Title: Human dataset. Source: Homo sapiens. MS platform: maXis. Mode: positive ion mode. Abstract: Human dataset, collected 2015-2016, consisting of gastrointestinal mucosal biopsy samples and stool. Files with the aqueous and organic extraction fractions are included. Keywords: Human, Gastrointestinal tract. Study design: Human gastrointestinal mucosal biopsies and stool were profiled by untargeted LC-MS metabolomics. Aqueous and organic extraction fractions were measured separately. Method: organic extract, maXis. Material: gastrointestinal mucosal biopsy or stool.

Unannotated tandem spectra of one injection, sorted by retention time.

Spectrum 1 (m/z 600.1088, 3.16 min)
311.1459 <7.9> / 221.1367 <14.0> / 188.1007 <7.9> / 177.1116 <46.6> / 168.1053 <10.3> / 166.0895 <8.8> /
155.0987 <21.1> / 146.0933 <18.2> / 144.0773 <11.6> / 134.0887 <14.3> / 133.0852 <100.0> / 124.0794 <36.1> /
111.0713 <7.8> / 102.0669 <64.4>

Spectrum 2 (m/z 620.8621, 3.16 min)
558.0137 <37.7> / 540.0045 <100.0> / 477.9879 <34.2> / 475.9926 <26.2> / 455.9867 <21.1> / 415.9713 <16.0> /
413.9750 <16.7> / 393.9700 <22.6> / 331.9531 <13.3> / 177.1113 <23.0> / 146.0926 <13.2> / 133.0852 <39.3> /
124.0801 <13.3> / 102.0669 <20.1>

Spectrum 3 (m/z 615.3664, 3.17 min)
437.2329 <10.1> / 221.1364 <27.4> / 177.1126 <76.7> / 175.0940 <11.0> / 168.1050 <16.7> / 166.0895 <26.9> /
155.0988 <26.6> / 146.0924 <26.8> / 144.0747 <38.2> / 134.0887 <12.6> / 133.0854 <100.0> / 124.0807 <50.3> /
117.0903 <11.2> / 102.0668 <48.3>

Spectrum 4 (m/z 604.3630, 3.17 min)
526.2834 <19.1> / 481.2553 <17.9> / 313.1624 <21.3> / 311.1526 <22.3> / 221.1376 <21.6> / 210.1193 <18.4> /
177.1107 <67.8> / 166.0921 <23.9> / 147.0393 <20.7> / 146.0953 <36.9> / 144.0748 <26.0> / 133.0855 <100.0> /
124.0798 <48.5> / 102.0658 <71.1>

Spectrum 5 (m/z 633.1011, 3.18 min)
221.1306 <12.1> / 177.1028 <54.3> / 175.0867 <7.7> / 168.0987 <9.4> / 166.0825 <8.6> / 155.0925 <15.9> /
146.0862 <27.9> / 144.0688 <12.4> / 134.0823 <8.2> / 133.0793 <100.0> / 124.0746 <36.7> / 117.0843 <8.2> /
111.0668 <11.5> / 102.0626 <49.8>

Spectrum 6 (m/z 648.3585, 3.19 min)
613.3116 <10.5> / 221.1272 <23.7> / 188.0945 <14.2> / 177.1031 <76.1> / 175.0855 <11.0> / 168.0966 <10.7> /
166.0822 <12.0> / 155.0918 <26.2> / 146.0855 <27.0> / 144.0695 <30.7> / 133.0790 <100.0> / 131.0633 <13.1> /
124.0749 <32.3> / 102.0625 <51.1>

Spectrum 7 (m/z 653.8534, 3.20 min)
265.1511 <8.1> / 221.1257 <14.4> / 188.0950 <9.5> / 177.1030 <75.8> / 168.0987 <11.0> / 166.0803 <14.4> /
155.0916 <22.0> / 146.0865 <26.5> / 144.0695 <14.2> / 134.0823 <8.9> / 133.0793 <100.0> / 131.0639 <8.1> /
124.0746 <43.2> / 102.0627 <38.7>

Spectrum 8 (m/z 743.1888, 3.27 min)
221.1352 <10.7> / 178.1134 <6.6> / 177.1100 <48.0> / 175.0940 <6.6> / 168.1048 <15.2> / 159.1007 <5.4> /
155.0965 <20.2> / 146.0916 <37.4> / 144.0746 <14.3> / 133.0842 <100.0> / 131.0684 <8.9> / 124.0787 <35.8> /
117.0891 <6.1> / 102.0659 <47.3>

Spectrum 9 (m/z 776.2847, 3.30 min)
221.1558 <11.1> / 199.1408 <6.9> / 177.1270 <44.9> / 175.1114 <6.6> / 168.1216 <9.7> / 166.1025 <9.4> /
155.1115 <16.9> / 146.1057 <22.5> / 144.0898 <7.3> / 133.0973 <100.0> / 131.0779 <7.5> / 124.0909 <38.5> /
117.1005 <8.9> / 102.0759 <38.4>

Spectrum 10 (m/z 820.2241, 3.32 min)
221.1327 <17.0> / 199.1197 <8.3> / 177.1081 <66.5> / 175.0911 <8.3> / 168.1024 <13.3> / 166.0857 <9.1> /
155.0951 <14.7> / 146.0899 <32.2> / 144.0737 <12.4> / 133.0828 <100.0> / 131.0672 <8.8> / 124.0777 <49.2> /
117.0877 <7.8> / 102.0650 <41.1>

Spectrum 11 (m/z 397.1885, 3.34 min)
268.9691 <10.6> / 267.9574 <11.5> / 221.9895 <19.8> / 221.0020 <12.2> / 219.9954 <52.1> / 206.0024 <12.4> /
204.0052 <100.0> / 194.9614 <10.2> / 169.0749 <11.3> / 169.0420 <15.2> / 168.0321 <9.7> / 163.9825 <10.7> /
131.9597 <10.7> / 115.9415 <10.3>

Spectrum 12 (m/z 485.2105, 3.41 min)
425.1465 <10.7> / 313.1534 <14.4> / 233.0270 <14.4> / 206.9973 <11.9> / 204.0373 <10.5> / 189.0080 <12.4> /
177.0816 <56.7> / 174.0401 <10.9> / 146.0673 <15.0> / 139.0265 <12.5> / 137.0372 <12.0> / 133.0625 <100.0> /
124.0581 <29.6> / 102.0496 <47.1>

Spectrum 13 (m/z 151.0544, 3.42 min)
134.0480 <5.2> / 133.0467 <20.0> / 123.0622 <3.9> / 107.0698 <14.9> / 106.0584 <17.7> / 105.0553 <100.0> /
104.0439 <9.2> / 103.0398 <31.4> / 102.0330 <3.0> / 93.0489 <3.1> / 92.0455 <14.0> / 91.0416 <63.1>

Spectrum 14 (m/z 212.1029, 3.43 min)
208.0042 <10.5> / 207.0044 <61.7> / 197.9925 <23.6> / 190.0004 <13.2> / 188.9965 <37.7> / 161.9733 <15.8> /
145.0119 <43.7> / 139.0387 <11.3> / 134.0477 <13.5> / 133.0472 <100.0> / 123.0616 <12.1> / 106.0590 <10.9> /
105.0553 <59.4> / 103.0416 <15.4>

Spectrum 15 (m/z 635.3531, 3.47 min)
277.0799 <24.7> / 254.1327 <22.3> / 221.1267 <21.5> / 210.1050 <25.4> / 196.0746 <25.6> / 190.1096 <25.6> /
188.0933 <42.5> / 177.1037 <98.7> / 166.0815 <68.7> / 146.0874 <34.9> / 144.0701 <97.3> / 133.0791 <100.0> /
124.0750 <72.8> / 102.0623 <55.7>

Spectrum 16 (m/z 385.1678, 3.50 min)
385.1685 <16.4> / 295.1368 <20.3> / 255.1112 <100.0> / 243.0410 <22.6> / 223.0840 <17.3> / 207.0256 <23.4> /
183.0559 <43.6> / 181.0760 <20.5> / 179.0955 <39.2> / 165.0477 <17.3> / 138.0592 <15.9> / 137.0517 <25.5> /
123.0374 <25.6> / 121.0570 <46.9>

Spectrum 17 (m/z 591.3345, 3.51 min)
277.0840 <23.7> / 262.1122 <21.0> / 233.0602 <29.7> / 221.1284 <22.3> / 188.0945 <31.3> / 182.0552 <24.4> /
177.1041 <50.6> / 166.0823 <54.3> / 160.0505 <21.0> / 146.0890 <57.1> / 144.0704 <74.9> / 133.0797 <100.0> /
124.0762 <66.4> / 102.0620 <35.5>

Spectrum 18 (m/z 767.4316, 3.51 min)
481.2414 <18.0> / 254.1342 <16.1> / 235.7896 <18.1> / 221.1258 <23.3> / 210.1065 <37.7> / 190.1114 <17.2> /
177.1060 <68.4> / 168.1002 <22.8> / 166.0837 <49.8> / 146.0870 <54.9> / 144.0705 <43.2> / 133.0809 <100.0> /
124.0754 <38.9> / 111.0696 <16.7>

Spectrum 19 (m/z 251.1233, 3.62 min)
228.1389 <100.0> / 200.1563 <68.4> / 174.0983 <64.2> / 168.9879 <68.4> / 151.1052 <70.5> / 139.0019 <66.3> /
137.0979 <82.1> / 136.0458 <68.4> / 133.1216 <72.6> / 133.0643 <67.4> / 110.0689 <79.0> / 105.0723 <74.8> /
101.9513 <74.8> / 79.8972 <71.6>

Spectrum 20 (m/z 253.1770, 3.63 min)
253.1762 <100.0> / 223.0841 <8.2> / 193.0928 <7.7> / 192.1115 <8.1> / 176.1131 <8.2> / 168.9206 <10.4> /
167.1104 <10.4> / 163.1096 <11.1> / 160.0321 <7.7> / 152.0891 <9.0> / 149.1325 <7.8> / 149.0961 <9.2> /
115.9597 <14.3> / 112.9889 <9.6>

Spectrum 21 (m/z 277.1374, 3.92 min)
277.1372 <24.4> / 265.1273 <10.4> / 219.0533 <37.2> / 202.0471 <16.0> / 201.0420 <100.0> / 190.8307 <10.3> /
187.9421 <12.1> / 178.9719 <10.4> / 173.0571 <18.0> / 171.0314 <23.9> / 149.0188 <22.2> / 147.0364 <11.0> /
133.0648 <17.1> / 99.9838 <14.1>

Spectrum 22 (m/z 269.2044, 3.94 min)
195.1353 <100.0> / 193.1545 <10.4> / 191.1382 <9.5> / 167.1403 <33.6> / 153.0887 <9.4> / 151.1450 <27.1> /
149.1304 <33.0> / 139.0729 <30.4> / 137.0933 <17.1> / 135.0797 <11.3> / 125.0941 <14.3> / 123.0788 <12.1> /
111.0779 <15.7> / 109.0992 <27.9>

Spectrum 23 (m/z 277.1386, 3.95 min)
277.1365 <100.0> / 233.1235 <5.1> / 201.0445 <7.0> / 197.9250 <6.5> / 195.9111 <6.3> / 175.9242 <6.0> /
170.9576 <7.9> / 170.0473 <6.0> / 167.9126 <5.3> / 148.0408 <5.5> / 142.9769 <5.3> / 133.0624 <9.9> /
117.0694 <8.7> / 105.0704 <7.8>

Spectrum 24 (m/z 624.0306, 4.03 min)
622.0289 <100.0> / 558.0147 <4.7> / 540.0044 <12.2> / 477.9869 <5.5> / 475.9919 <3.5> / 455.9872 <3.3> /
393.9696 <3.9>

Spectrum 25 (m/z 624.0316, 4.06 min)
622.0290 <100.0> / 558.0141 <3.9> / 540.0049 <12.9> / 477.9882 <5.8> / 475.9924 <3.2> / 455.9857 <3.1> /
393.9691 <3.7>

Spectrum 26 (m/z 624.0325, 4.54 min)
622.0291 <100.0> / 558.0144 <4.6> / 540.0041 <11.4> / 477.9884 <4.8> / 393.9686 <3.2>

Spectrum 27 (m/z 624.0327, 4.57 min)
622.0287 <100.0> / 558.0150 <4.3> / 540.0049 <12.4> / 477.9872 <5.4> / 393.9681 <3.2>

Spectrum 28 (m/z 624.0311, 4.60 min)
622.0284 <100.0> / 558.0136 <4.1> / 540.0048 <12.4> / 477.9876 <4.9> / 475.9918 <3.1>

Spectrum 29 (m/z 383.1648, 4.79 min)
355.9669 <3.9> / 348.8399 <3.8> / 331.1286 <48.6> / 313.2013 <3.8> / 295.1852 <5.2> / 275.0682 <23.7> /
262.9562 <3.8> / 231.0777 <19.2> / 227.0433 <8.7> / 193.0264 <10.7> / 175.0148 <100.0> / 173.7943 <4.2> /
147.1172 <8.4> / 89.0619 <4.4>

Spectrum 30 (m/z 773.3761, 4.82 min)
388.1958 <18.5> / 387.1918 <64.3> / 332.1327 <17.6> / 331.1298 <100.0> / 275.0679 <5.8> / 231.0773 <4.8> /
175.0143 <13.1>
